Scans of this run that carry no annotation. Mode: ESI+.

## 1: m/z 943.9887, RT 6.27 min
498.230 : 16,
503.254 : 18,
636.751 : 4,
745.486 : 9,
773.938 : 11,
793.963 : 6,
880.969 : 12,
942.327 : 12,
943.986 : 100

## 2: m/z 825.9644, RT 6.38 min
245.898 : 7,
247.894 : 7,
263.903 : 4,
266.875 : 12,
272.934 : 10,
289.942 : 8,
315.901 : 6,
335.039 : 6,
339.900 : 9,
355.178 : 5,
359.905 : 9,
393.297 : 6,
469.925 : 12,
470.932 : 5,
507.288 : 10,
559.932 : 9,
565.968 : 9,
581.944 : 18,
582.925 : 7,
582.954 : 10,
657.954 : 8,
675.961 : 10,
693.911 : 10,
767.408 : 5,
775.489 : 5,
781.033 : 9,
822.023 : 5,
825.959 : 100

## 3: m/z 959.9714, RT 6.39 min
257.953 : 18,
293.145 : 17,
335.064 : 20,
338.278 : 24,
372.800 : 19,
373.017 : 11,
445.053 : 11,
458.931 : 8,
505.849 : 8,
567.942 : 9,
599.022 : 10,
617.697 : 13,
640.302 : 15,
647.186 : 13,
651.133 : 10,
682.975 : 9,
684.932 : 10,
709.384 : 9,
889.024 : 6,
895.371 : 10,
902.007 : 11,
920.916 : 15,
926.572 : 19,
930.088 : 10,
948.555 : 9,
955.047 : 6,
957.985 : 44,
959.976 : 100

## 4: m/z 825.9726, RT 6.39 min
247.884 : 17,
251.891 : 22,
319.933 : 12,
336.883 : 12,
337.891 : 15,
355.906 : 14,
356.906 : 14,
362.906 : 13,
377.897 : 22,
445.547 : 13,
447.930 : 9,
502.310 : 12,
565.949 : 14,
583.929 : 14,
584.921 : 9,
603.211 : 11,
661.932 : 14,
678.006 : 9,
693.943 : 13,
723.063 : 11,
777.547 : 7,
817.676 : 11,
825.966 : 100

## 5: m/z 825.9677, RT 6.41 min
220.007 : 14,
245.887 : 17,
321.923 : 13,
352.905 : 6,
375.934 : 11,
416.973 : 10,
429.912 : 10,
444.001 : 9,
449.916 : 6,
469.917 : 13,
498.943 : 8,
525.263 : 10,
544.756 : 9,
544.868 : 10,
551.502 : 11,
561.904 : 9,
582.948 : 10,
611.035 : 6,
661.969 : 6,
668.144 : 9,
673.924 : 10,
685.004 : 12,
695.931 : 7,
704.036 : 9,
756.285 : 10,
768.447 : 8,
803.451 : 13,
825.969 : 100

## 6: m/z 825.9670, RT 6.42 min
196.021 : 9,
243.888 : 8,
261.895 : 4,
263.926 : 10,
265.905 : 8,
274.968 : 5,
285.107 : 9,
311.063 : 11,
334.995 : 5,
352.963 : 6,
355.286 : 11,
357.907 : 4,
362.981 : 8,
366.919 : 6,
395.132 : 6,
409.909 : 4,
437.215 : 6,
439.989 : 6,
460.786 : 7,
468.924 : 7,
469.927 : 6,
563.954 : 7,
623.965 : 5,
649.081 : 6,
694.934 : 5,
804.946 : 5,
808.998 : 5,
825.961 : 100

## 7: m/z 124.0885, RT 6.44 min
97.063 : 4,
124.085 : 100

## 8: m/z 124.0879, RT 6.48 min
84.052 : 16,
124.086 : 100

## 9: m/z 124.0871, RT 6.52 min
123.097 : 9,
124.038 : 7,
124.088 : 100

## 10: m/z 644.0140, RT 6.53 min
144.091 : 29,
249.219 : 70,
256.842 : 59,
303.195 : 85,
310.882 : 68,
325.234 : 100,
440.973 : 61,
452.165 : 59,
473.105 : 59,
497.159 : 62,
581.657 : 18,
598.972 : 64,
605.467 : 56,
641.442 : 35

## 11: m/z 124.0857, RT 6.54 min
123.089 : 7,
123.122 : 8,
124.038 : 9,
124.086 : 100

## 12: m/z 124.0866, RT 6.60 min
108.052 : 8,
124.087 : 100

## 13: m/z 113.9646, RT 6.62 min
113.963 : 100

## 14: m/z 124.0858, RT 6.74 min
123.072 : 19,
123.966 : 11,
124.036 : 25,
124.088 : 100

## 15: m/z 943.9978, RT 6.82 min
216.980 : 21,
333.718 : 8,
415.230 : 17,
420.823 : 11,
566.899 : 9,
763.052 : 15,
768.491 : 10,
943.987 : 100

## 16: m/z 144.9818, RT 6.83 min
121.964 : 81,
123.967 : 8,
131.960 : 13,
144.985 : 100

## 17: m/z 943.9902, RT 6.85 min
254.140 : 5,
271.294 : 7,
317.129 : 15,
403.000 : 9,
442.004 : 6,
733.425 : 5,
767.526 : 7,
768.461 : 9,
818.884 : 5,
819.430 : 11,
846.670 : 8,
910.986 : 10,
923.398 : 4,
941.957 : 8,
943.990 : 100

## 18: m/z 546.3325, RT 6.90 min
201.124 : 10,
206.894 : 14,
263.047 : 64,
264.038 : 11,
265.873 : 9,
288.120 : 17,
307.109 : 14,
319.112 : 99,
371.208 : 11,
375.091 : 9,
375.178 : 64,
376.171 : 8,
378.318 : 13,
414.143 : 10,
425.957 : 16,
428.929 : 9,
431.236 : 37,
431.268 : 11,
432.243 : 7,
433.242 : 9,
487.294 : 100,
488.249 : 11,
488.303 : 49,
489.250 : 13,
489.303 : 13,
491.124 : 8,
494.041 : 7,
509.281 : 45

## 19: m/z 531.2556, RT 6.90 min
263.044 : 22,
318.899 : 47,
368.231 : 36,
375.171 : 53,
376.181 : 56,
401.184 : 29,
431.248 : 100,
470.289 : 38,
487.280 : 38,
489.315 : 36

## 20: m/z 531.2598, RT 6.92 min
115.075 : 9,
150.034 : 10,
189.076 : 13,
264.046 : 8,
319.105 : 8,
320.111 : 11,
338.195 : 8,
384.983 : 8,
431.258 : 9,
487.287 : 31,
487.329 : 8,
489.304 : 18,
490.320 : 12,
490.913 : 10,
517.102 : 9,
528.711 : 4,
528.877 : 10,
529.355 : 10,
529.651 : 3,
531.266 : 100

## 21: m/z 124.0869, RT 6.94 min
123.962 : 13,
124.026 : 11,
124.087 : 100

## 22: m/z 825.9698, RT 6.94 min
243.897 : 8,
254.925 : 9,
263.901 : 8,
266.888 : 8,
274.932 : 8,
312.169 : 3,
318.962 : 6,
336.906 : 11,
359.893 : 8,
428.055 : 4,
490.044 : 7,
533.271 : 6,
579.907 : 8,
581.915 : 7,
582.883 : 9,
583.940 : 4,
612.929 : 4,
689.956 : 3,
693.964 : 5,
694.966 : 5,
800.435 : 10,
821.981 : 5,
822.021 : 6,
823.507 : 7,
825.962 : 100

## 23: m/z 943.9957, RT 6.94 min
198.976 : 5,
326.735 : 5,
416.944 : 9,
480.209 : 4,
569.254 : 8,
694.734 : 12,
728.143 : 6,
747.200 : 10,
767.474 : 16,
837.266 : 5,
876.090 : 12,
896.393 : 7,
941.547 : 10,
943.992 : 100

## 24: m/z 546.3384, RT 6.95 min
132.988 : 26,
179.087 : 23,
263.040 : 15,
304.919 : 14,
319.110 : 61,
320.114 : 16,
340.964 : 24,
375.126 : 12,
375.173 : 39,
376.172 : 5,
377.197 : 21,
394.192 : 27,
431.067 : 22,
431.236 : 55,
432.219 : 21,
484.946 : 18,
487.295 : 100,
488.301 : 45,
505.313 : 19,
509.286 : 80,
525.058 : 17,
528.129 : 24

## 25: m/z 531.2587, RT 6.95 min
243.005 : 16,
263.067 : 9,
299.009 : 9,
337.155 : 18,
355.197 : 7,
375.186 : 7,
418.992 : 13,
431.228 : 7,
432.229 : 3,
471.274 : 8,
487.304 : 9,
488.288 : 4,
489.296 : 7,
528.426 : 11,
529.017 : 8,
531.255 : 100

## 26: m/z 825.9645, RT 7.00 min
182.129 : 16,
203.120 : 20,
236.959 : 12,
242.875 : 12,
247.885 : 12,
247.931 : 18,
251.880 : 15,
261.912 : 12,
285.910 : 13,
289.908 : 15,
299.924 : 17,
300.921 : 15,
335.913 : 16,
339.893 : 25,
365.101 : 12,
429.910 : 14,
435.968 : 11,
469.914 : 12,
471.938 : 20,
581.933 : 24,
582.940 : 11,
693.934 : 29,
694.944 : 12,
767.485 : 18,
768.480 : 16,
778.438 : 12,
824.002 : 14,
825.967 : 100

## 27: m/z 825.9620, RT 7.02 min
198.978 : 14,
203.117 : 19,
229.917 : 10,
248.890 : 14,
317.898 : 11,
333.921 : 15,
335.922 : 11,
337.896 : 10,
343.892 : 9,
357.874 : 8,
360.890 : 12,
427.900 : 9,
454.957 : 13,
466.768 : 9,
469.175 : 14,
469.914 : 26,
471.915 : 10,
581.928 : 34,
583.831 : 13,
583.936 : 17,
693.946 : 15,
694.007 : 9,
711.979 : 8,
763.414 : 10,
770.515 : 9,
786.775 : 12,
822.993 : 9,
825.970 : 100

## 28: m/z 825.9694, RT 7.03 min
203.135 : 24,
245.890 : 32,
245.931 : 15,
247.919 : 14,
250.918 : 11,
267.858 : 16,
271.115 : 20,
272.943 : 11,
274.938 : 14,
292.191 : 11,
296.987 : 14,
307.905 : 12,
322.985 : 12,
337.158 : 18,
346.120 : 23,
432.977 : 18,
433.934 : 18,
442.018 : 22,
469.927 : 18,
471.907 : 22,
479.723 : 10,
537.097 : 10,
581.932 : 15,
583.929 : 11,
616.902 : 12,
677.970 : 12,
767.519 : 13,
825.974 : 100

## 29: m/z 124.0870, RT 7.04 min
116.973 : 7,
124.088 : 100

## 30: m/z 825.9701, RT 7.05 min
113.003 : 14,
198.973 : 12,
215.167 : 12,
234.899 : 11,
245.871 : 11,
247.926 : 9,
248.866 : 13,
248.924 : 11,
252.918 : 9,
263.916 : 21,
266.885 : 11,
268.883 : 10,
313.744 : 10,
315.892 : 9,
335.912 : 11,
337.898 : 16,
391.845 : 9,
399.715 : 12,
447.923 : 13,
458.123 : 11,
546.429 : 14,
547.987 : 10,
561.935 : 9,
640.809 : 11,
693.973 : 13,
698.601 : 9,
823.548 : 11,
825.966 : 100

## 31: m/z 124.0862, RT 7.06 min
85.002 : 5,
124.085 : 100

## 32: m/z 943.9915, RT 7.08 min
132.958 : 16,
207.246 : 7,
226.956 : 16,
301.193 : 7,
374.990 : 7,
416.740 : 13,
583.936 : 16,
752.178 : 18,
767.479 : 6,
768.485 : 7,
877.304 : 9,
885.182 : 10,
901.762 : 13,
940.855 : 7,
944.000 : 100

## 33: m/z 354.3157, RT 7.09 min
151.105 : 28,
192.936 : 25,
195.095 : 25,
254.143 : 16,
256.130 : 33,
259.137 : 25,
311.274 : 23,
313.286 : 20,
331.299 : 100,
332.301 : 69,
349.328 : 34,
354.316 : 31

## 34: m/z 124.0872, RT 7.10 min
105.952 : 15,
124.089 : 100

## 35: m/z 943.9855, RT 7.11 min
224.900 : 14,
230.111 : 15,
238.905 : 16,
264.150 : 10,
267.117 : 12,
283.197 : 10,
381.458 : 5,
410.834 : 18,
537.473 : 10,
589.206 : 9,
637.428 : 6,
639.168 : 6,
715.304 : 8,
810.173 : 11,
901.361 : 10,
941.345 : 7,
943.986 : 100

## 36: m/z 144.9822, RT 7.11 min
103.947 : 15,
120.983 : 21,
121.965 : 39,
122.968 : 25,
131.959 : 14,
144.981 : 100

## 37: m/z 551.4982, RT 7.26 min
95.012 : 14,
95.088 : 21,
109.102 : 21,
179.186 : 17,
198.992 : 15,
268.923 : 14,
295.246 : 24,
298.965 : 23,
308.961 : 14,
341.921 : 7,
344.858 : 8,
344.934 : 19,
353.277 : 10,
413.924 : 20,
417.344 : 11,
418.981 : 17,
433.955 : 12,
489.313 : 11,
549.352 : 21,
551.503 : 100

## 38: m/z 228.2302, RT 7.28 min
109.099 : 100,
133.976 : 58,
167.931 : 83

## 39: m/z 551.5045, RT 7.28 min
123.121 : 56,
231.092 : 41,
250.912 : 46,
253.240 : 12,
275.121 : 51,
321.927 : 100,
331.889 : 36,
337.133 : 45,
343.220 : 45,
497.021 : 29,
509.296 : 30,
511.211 : 32,
543.959 : 49,
547.147 : 37,
548.608 : 29,
549.396 : 39

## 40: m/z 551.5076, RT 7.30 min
95.084 : 13,
97.102 : 4,
270.183 : 13,
276.938 : 7,
382.992 : 10,
423.013 : 11,
501.016 : 15,
549.322 : 12,
551.502 : 100

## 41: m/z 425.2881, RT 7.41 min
95.074 : 7,
213.053 : 8,
256.985 : 3,
284.970 : 3,
302.799 : 4,
348.915 : 5,
401.159 : 5,
423.172 : 6,
425.287 : 100

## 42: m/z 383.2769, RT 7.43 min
187.072 : 14,
268.888 : 11,
381.142 : 10,
383.279 : 100

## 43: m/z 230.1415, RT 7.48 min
205.972 : 100

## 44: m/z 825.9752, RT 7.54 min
236.948 : 13,
263.909 : 17,
266.878 : 10,
293.213 : 19,
293.999 : 10,
357.904 : 10,
359.903 : 11,
400.980 : 14,
409.969 : 16,
430.152 : 11,
431.982 : 12,
449.915 : 12,
454.929 : 13,
469.916 : 12,
470.894 : 9,
504.880 : 17,
581.925 : 16,
583.824 : 11,
612.909 : 10,
622.978 : 12,
678.976 : 10,
693.949 : 20,
767.462 : 14,
779.386 : 9,
789.986 : 15,
811.822 : 11,
824.017 : 12,
825.972 : 100

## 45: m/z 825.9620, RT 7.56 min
199.004 : 14,
228.901 : 9,
243.897 : 12,
245.885 : 8,
261.907 : 9,
266.897 : 10,
282.995 : 15,
307.928 : 10,
309.161 : 13,
315.237 : 15,
328.965 : 11,
335.895 : 14,
402.233 : 10,
423.186 : 9,
447.920 : 16,
449.913 : 8,
450.903 : 7,
509.135 : 9,
552.498 : 18,
581.948 : 10,
583.914 : 10,
693.963 : 20,
741.458 : 10,
769.490 : 8,
806.425 : 11,
823.468 : 10,
823.526 : 14,
825.962 : 100

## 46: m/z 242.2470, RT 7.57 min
85.100 : 7,
113.078 : 9,
201.193 : 6,
224.246 : 5,
242.246 : 100

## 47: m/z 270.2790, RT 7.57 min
252.973 : 100

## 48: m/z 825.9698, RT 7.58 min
165.923 : 13,
176.032 : 13,
198.977 : 61,
226.948 : 27,
245.890 : 31,
248.926 : 28,
263.897 : 25,
266.876 : 16,
288.019 : 19,
304.938 : 16,
319.928 : 14,
337.903 : 13,
339.895 : 14,
346.892 : 11,
469.920 : 25,
475.238 : 14,
483.991 : 10,
579.947 : 13,
581.918 : 16,
673.935 : 20,
693.944 : 16,
695.942 : 13,
743.865 : 12,
767.421 : 10,
767.496 : 49,
781.436 : 11,
798.412 : 10,
825.966 : 100

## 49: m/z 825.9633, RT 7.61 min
198.968 : 46,
247.892 : 17,
330.773 : 11,
337.880 : 13,
348.969 : 24,
357.915 : 16,
384.303 : 16,
467.932 : 8,
469.909 : 19,
476.234 : 11,
517.906 : 9,
539.923 : 15,
541.726 : 11,
548.952 : 11,
581.926 : 27,
582.947 : 19,
591.105 : 13,
591.380 : 20,
635.922 : 21,
693.953 : 14,
694.944 : 24,
712.935 : 13,
754.457 : 14,
767.471 : 34,
768.388 : 9,
768.466 : 21,
822.507 : 10,
825.975 : 100

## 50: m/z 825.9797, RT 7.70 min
117.083 : 93,
221.127 : 59,
226.971 : 89,
244.993 : 67,
271.931 : 85,
356.887 : 74,
358.869 : 59,
391.258 : 62,
468.864 : 48,
501.184 : 55,
523.962 : 60,
552.829 : 56,
556.709 : 44,
581.651 : 71,
581.932 : 100,
582.905 : 66,
657.388 : 77,
693.940 : 30,
693.982 : 56,
713.233 : 44,
767.382 : 36,
767.468 : 40,
767.515 : 49,
769.420 : 40,
769.641 : 23,
822.997 : 49,
823.581 : 42

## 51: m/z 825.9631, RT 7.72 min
198.976 : 8,
199.999 : 9,
245.906 : 14,
247.893 : 17,
254.931 : 11,
259.086 : 5,
263.899 : 13,
317.899 : 12,
325.941 : 12,
334.889 : 8,
337.902 : 10,
353.942 : 10,
411.956 : 16,
412.991 : 9,
452.219 : 6,
506.035 : 6,
552.480 : 5,
562.934 : 9,
571.515 : 10,
583.933 : 8,
693.979 : 10,
708.470 : 9,
767.473 : 4,
769.501 : 11,
823.545 : 10,
825.965 : 100

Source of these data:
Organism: Staphylococcus aureus
Acquired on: maXis
Material: bacterial isolate extract
Clinical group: atopic dermatitis
Extract: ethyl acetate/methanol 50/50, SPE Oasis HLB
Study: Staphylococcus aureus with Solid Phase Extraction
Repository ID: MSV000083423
